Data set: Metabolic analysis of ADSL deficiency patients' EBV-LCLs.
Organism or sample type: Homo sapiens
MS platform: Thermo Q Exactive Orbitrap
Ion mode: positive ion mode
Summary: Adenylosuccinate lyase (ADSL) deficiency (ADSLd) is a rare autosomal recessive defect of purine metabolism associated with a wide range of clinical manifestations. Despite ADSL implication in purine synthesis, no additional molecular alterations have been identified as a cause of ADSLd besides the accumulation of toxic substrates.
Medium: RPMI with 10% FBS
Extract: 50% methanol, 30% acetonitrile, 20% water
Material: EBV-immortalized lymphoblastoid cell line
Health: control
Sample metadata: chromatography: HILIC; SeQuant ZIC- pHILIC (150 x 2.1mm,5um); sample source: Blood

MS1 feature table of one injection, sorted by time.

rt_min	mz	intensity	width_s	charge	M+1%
18.16	128.963	1.4e5	13	-	-
18.18	128.966	2.5e5	20	-	-
18.18	626.839	2.4e5	10	-	-
18.18	152.948	1.9e5	20	-	-
18.18	84.911	1.1e5	16	-	-
18.18	128.934	1.0e5	20	-	-
18.18	754.783	9.2e4	8	-	-
18.18	128.975	9.1e4	13	-	-
18.18	117.139	8.2e4	109	-	-
18.18	129.073	8.2e4	13	-	-
18.20	418.857	5.1e5	11	-	-
18.20	480.857	4.7e5	11	-	-
18.20	396.848	4.5e5	11	-	-
18.20	273.167	2.7e5	38	-	-
18.20	292.882	1.5e5	10	-	-
18.20	816.786	1.5e5	10	-	-
18.20	794.803	1.4e5	6	-	-
18.20	568.784	1.1e5	8	-	-
18.20	670.802	1.1e5	10	-	-
18.20	502.812	1.1e5	9	-	-
18.20	201.110	1.1e5	8	-	-
18.20	398.873	1.0e5	8	-	-
18.22	396.874	8.4e5	11	-	-
18.22	356.856	6.9e5	11	-	-
18.22	542.857	6.6e5	11	-	-
18.22	564.839	3.5e5	11	-	-
18.22	502.839	3.2e5	10	-	-
18.22	462.820	2.8e5	10	-	-
18.22	440.839	2.5e5	11	-	-
18.22	374.893	2.3e5	13	-	-
18.22	710.821	2.3e5	10	-	-
18.22	586.821	2.1e5	10	-	-
18.22	524.821	1.3e5	10	-	-
18.22	330.877	9.9e4	5	-	-
18.24	268.902	9.5e5	11	-	-
18.24	224.912	5.6e5	11	-	-
18.24	228.007	2.4e5	13	-	-
18.24	458.875	2.2e5	10	-	-
18.24	608.802	1.2e5	8	-	-
18.24	580.813	1.2e5	9	-	-
18.26	228.910	6.5e5	11	-	-
18.26	186.918	4.6e5	11	-	-
18.26	558.831	2.4e5	9	-	-
18.26	496.831	2.0e5	8	-	-
18.26	434.831	1.9e5	9	-	-
18.26	412.822	1.6e5	9	-	-
18.26	284.867	1.3e5	11	-	-
18.26	664.794	1.0e5	10	-	-
18.26	478.794	8.4e4	6	-	-
18.26	642.813	8.3e4	5	-	-
18.26	748.777	8.3e4	8	-	-
18.28	306.858	7.7e5	9	-	-
18.28	88.076	6.7e5	14	-	-
18.28	350.848	5.7e5	9	-	-
18.28	122.946	4.4e5	15	-	-
18.28	412.848	3.6e5	9	-	-
18.28	372.830	3.0e5	8	-	-
18.28	218.896	2.5e5	13	-	-
18.28	158.922	1.0e5	23	-	-
18.28	456.813	9.5e4	5	-	-
18.28	518.813	8.4e4	8	-	-
18.31	328.866	6.0e5	10	-	-
18.31	284.876	3.2e5	11	-	-
18.31	180.904	1.4e5	9	-	-
18.31	240.886	1.1e5	11	-	-
18.31	308.856	1.0e5	8	-	-
18.33	202.892	4.4e5	14	-	-
18.33	366.822	3.2e5	10	-	-
18.33	80.954	2.8e5	17	-	-
18.33	428.822	2.3e5	11	-	-
18.33	574.805	1.7e5	8	-	-
18.33	306.884	1.6e5	13	-	-
18.33	390.866	1.4e5	9	-	-
18.33	512.805	1.1e5	8	-	-
18.33	388.804	1.1e5	9	-	-
18.33	596.787	1.1e5	9	-	-
18.33	474.849	1.0e5	9	-	-
18.33	156.946	9.8e4	18	-	-
18.33	450.805	9.7e4	8	-	-
18.33	330.864	8.3e4	9	-	-
18.35	322.832	4.4e5	10	-	-
18.35	244.884	4.0e5	14	-	-
18.35	590.779	1.4e5	10	-	-
18.35	406.840	9.1e4	13	-	-
18.35	490.823	8.9e4	8	-	-
18.35	612.761	8.4e4	11	-	-
18.37	344.840	4.6e5	13	-	-
18.37	284.838	3.5e5	13	-	-
18.37	234.870	2.5e5	14	-	-
18.37	382.796	2.4e5	11	-	-
18.37	178.903	1.9e5	22	-	-
18.37	444.796	1.8e5	13	-	-
18.37	262.856	1.3e5	13	-	-
18.37	164.898	1.1e5	11	-	-
18.37	346.838	1.0e5	13	-	-
18.37	506.797	9.8e4	13	-	-
18.37	300.841	9.1e4	19	-	-
18.37	404.778	8.2e4	14	-	-
18.37	528.778	8.2e4	10	-	-
18.39	366.961	3.9e5	23	-	-
